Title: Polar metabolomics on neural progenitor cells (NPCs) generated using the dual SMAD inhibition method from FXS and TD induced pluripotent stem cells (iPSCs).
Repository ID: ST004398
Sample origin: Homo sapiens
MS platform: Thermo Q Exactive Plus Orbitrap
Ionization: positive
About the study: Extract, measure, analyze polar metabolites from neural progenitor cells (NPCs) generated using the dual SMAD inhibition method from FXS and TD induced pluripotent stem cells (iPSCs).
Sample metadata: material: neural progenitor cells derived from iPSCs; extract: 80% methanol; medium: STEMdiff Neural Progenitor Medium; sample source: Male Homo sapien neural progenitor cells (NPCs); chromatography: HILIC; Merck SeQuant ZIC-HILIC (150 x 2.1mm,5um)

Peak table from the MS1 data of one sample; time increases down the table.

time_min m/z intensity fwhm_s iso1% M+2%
2.41 225.999 2.7e5 4 - -
2.41 813.683 2.5e5 21 - -
2.41 109.101 1.8e5 14 - -
2.44 281.138 7.0e5 7 - -
2.44 105.070 6.3e5 7 - -
2.44 176.107 6.2e5 7 - -
2.44 342.171 6.0e5 6 - -
2.44 85.029 5.4e5 7 - -
2.44 302.196 5.2e5 6 - -
2.44 283.175 4.7e5 7 - -
2.44 324.149 3.6e5 6 - -
2.44 196.097 3.4e5 7 - -
2.44 403.122 2.9e5 6 - -
2.44 188.092 2.7e5 6 - -
2.44 578.338 2.5e5 7 - -
2.44 186.112 1.5e5 10 - -
2.44 203.107 1.3e5 11 - -
2.46 446.259 6.4e5 4 - -
2.46 402.233 5.6e5 6 - -
2.46 402.212 5.1e5 7 - -
2.46 490.286 4.8e5 6 - -
2.46 534.313 4.6e5 6 - -
2.46 198.149 3.7e5 4 - -
2.46 132.081 3.6e5 7 - -
2.46 274.092 2.9e5 4 - -
2.46 183.102 2.9e5 11 - -
2.46 370.203 2.7e5 6 - -
2.46 425.104 2.6e5 6 - -
2.46 330.191 2.4e5 9 - -
2.46 118.065 1.9e5 10 - -
2.46 204.123 1.7e5 9 - -
2.46 474.415 1.6e5 9 - -
2.48 358.207 3.2e5 10 - -
2.48 326.378 1.8e5 14 - -
2.51 754.536 2.3e5 24 - -
2.51 780.551 1.5e5 19 - -
2.53 182.190 9.9e4 44 - -
2.55 268.212 2.3e5 16 - -
2.55 231.120 1.7e5 4 - -
2.55 224.157 1.5e5 16 - -
2.55 232.227 1.4e5 11 - -
2.55 388.393 1.2e5 33 - -
2.55 118.123 9.1e4 111 - -
2.55 155.118 9.0e4 7 - -
2.58 146.980 4.9e5 9 - -
2.58 190.053 1.7e5 26 - -
2.60 234.077 7.4e5 100 9 -
2.60 214.099 7.8e4 30 - -
2.63 100.076 2.6e5 191 - -
2.63 226.084 1.6e5 13 - -
2.63 142.159 9.1e4 110 - -
2.63 821.590 7.1e4 14 - -
2.65 188.176 7.5e4 104 - -
2.67 162.058 2.4e5 27 - -
2.67 172.097 1.3e5 34 - -
2.67 173.165 7.6e4 13 - -
2.67 178.035 6.4e4 19 - -
2.67 267.145 6.4e4 19 - -
2.70 132.089 1.4e5 47 - -
2.70 816.642 8.1e4 10 - -
2.70 138.091 8.1e4 20 - -
2.72 161.111 8.1e4 13 - -
2.72 533.443 8.0e4 103 - -
2.72 360.385 5.7e4 13 - -
2.75 112.076 6.8e4 10 - -
2.75 102.067 6.6e4 11 - -
2.77 231.206 2.8e5 30 - -
2.77 281.116 1.1e5 34 - -
2.77 126.091 8.0e4 14 - -
2.77 418.316 7.6e4 10 - -
2.79 203.184 5.0e4 13 - -
2.82 129.066 6.4e4 16 - -
2.84 171.185 1.3e5 31 - -
2.84 383.217 1.0e5 103 - -
2.84 544.457 9.5e4 104 - -
2.84 780.589 8.8e4 24 - -
2.84 777.229 8.2e4 13 - -
2.84 365.206 8.1e4 19 - -
2.84 377.229 5.4e4 11 - -
2.86 261.110 7.1e5 6 - -
2.86 151.096 5.1e5 21 - -
2.86 87.100 4.9e5 16 - -
2.86 91.054 4.7e5 30 - -
2.86 305.136 4.4e5 6 - -
2.86 71.074 2.0e5 9 - -
2.86 91.052 1.6e5 30 - -
2.86 83.082 1.6e5 23 - -
2.86 300.201 1.6e5 17 - -
2.86 365.157 1.3e5 24 - -
2.86 243.185 1.3e5 23 - -
2.86 174.022 1.3e5 26 - -
2.86 368.425 1.1e5 98 - -
2.86 110.060 1.1e5 171 - -
2.86 118.069 6.8e4 37 - -
2.86 140.071 6.7e4 19 - -
2.86 206.139 6.6e4 13 - -
2.86 335.294 6.4e4 9 - -
2.86 329.406 6.0e4 11 - -
2.86 156.102 5.8e4 17 - -
2.89 146.980 5.9e5 6 - -
2.89 163.075 1.6e5 114 - -
2.89 168.123 1.2e5 24 - -
2.89 134.095 6.7e4 16 - -
2.89 392.287 6.3e4 9 - -
2.91 250.086 3.1e5 113 - -
2.91 150.058 2.4e5 9 - -
2.91 285.094 6.5e4 34 - -
2.93 403.232 2.3e5 157 - -
2.93 143.081 1.4e5 33 - -
2.93 235.111 1.2e5 44 - -
2.93 448.290 6.4e4 9 - -
2.93 181.108 5.3e4 10 - -
2.96 212.032 1.3e5 23 - -
2.96 339.264 7.8e4 11 - -
2.98 174.058 2.2e5 26 - -
2.98 332.347 2.0e5 24 - -
2.98 409.183 1.2e5 18 - -
2.98 240.268 1.1e5 23 - -
2.98 195.005 1.1e5 10 - -
2.98 96.045 1.1e5 170 - -
2.98 398.266 9.5e4 26 - -
2.98 198.112 6.3e4 76 - -
2.98 232.075 5.9e4 20 - -
3.01 330.315 4.0e5 13 - -
3.01 129.139 2.8e5 7 - -
3.01 314.181 1.7e5 46 - -
3.01 217.104 1.7e5 13 - -
3.01 133.032 1.1e5 27 - -
3.01 283.175 1.1e5 10 - -
3.01 139.087 1.1e5 107 - -
3.01 212.237 1.0e5 23 - -
3.01 157.097 9.9e4 106 - -
3.01 236.032 8.3e4 17 - -
3.01 168.077 8.1e4 26 - -
3.01 157.134 7.6e4 17 - -
3.01 175.090 7.1e4 19 - -
3.01 126.091 7.0e4 83 - -
3.01 200.201 7.0e4 73 - -
3.01 172.146 6.7e4 13 - -
3.01 105.074 6.4e4 81 - -
3.01 165.102 5.6e4 11 - -
3.01 153.066 5.5e4 16 - -
3.01 98.097 5.2e4 16 - -
3.03 557.680 1.1e5 17 - -
3.03 299.100 1.0e5 26 - -
3.03 208.100 8.6e4 64 - -
3.05 89.071 1.7e5 91 - -
3.05 586.696 8.1e4 10 - -
3.05 235.080 6.7e4 33 - -
3.05 101.116 6.3e4 17 - -
3.05 76.075 6.3e4 26 - -
3.05 225.196 6.1e4 86 - -
3.05 79.463 5.7e4 20 - -
3.08 306.306 6.7e5 26 - -
3.08 532.439 2.3e5 162 - -
3.08 120.066 9.1e4 29 - -
3.08 804.987 7.8e4 16 - -
3.10 146.063 1.5e5 27 - -
3.10 607.372 1.1e5 16 - -
3.10 528.329 7.1e4 10 - -
3.10 169.097 6.0e4 14 - -
3.10 163.086 5.3e4 9 - -
3.10 113.090 4.2e4 7 - -
3.12 202.180 4.8e5 54 11 -
3.12 79.022 4.8e5 14 - -
3.12 104.053 1.3e5 27 - -
3.12 585.359 5.6e4 16 - -
3.15 355.063 6.0e5 14 20 -
3.15 313.176 9.6e4 83 - -
3.15 251.089 6.7e4 20 - -
3.17 531.407 9.2e4 91 - -
3.17 235.118 6.5e4 14 - -
3.17 127.050 4.7e4 10 - -
3.20 194.065 9.8e4 17 - -
3.20 338.341 7.4e4 88 - -
3.20 239.128 7.1e4 67 - -
3.20 194.154 5.9e4 20 - -
3.22 124.052 8.4e4 20 - -
3.22 173.165 6.9e4 13 - -
3.24 98.060 1.6e5 66 - -
3.24 348.326 1.3e5 31 - -
3.24 111.044 5.9e4 11 - -
3.27 210.196 1.5e5 47 - -
3.27 171.121 8.8e4 27 - -
3.27 184.073 5.6e4 6 - -
3.27 93.041 5.4e4 13 - -
3.27 171.138 4.5e4 13 - -
3.29 176.164 1.2e5 21 - -
3.29 106.053 5.9e4 13 - -
3.31 167.093 4.2e5 19 - -
3.31 131.016 7.7e4 20 - -
3.34 170.118 7.0e5 29 - -
3.34 160.116 7.6e4 97 - -
3.34 494.566 4.3e4 7 - -
3.36 142.123 2.6e5 27 - -
3.36 145.069 1.4e5 31 - -
3.36 131.082 9.7e4 36 - -
3.36 206.048 7.8e4 31 - -
3.36 102.038 6.8e4 14 - -
3.36 165.091 5.2e4 29 - -
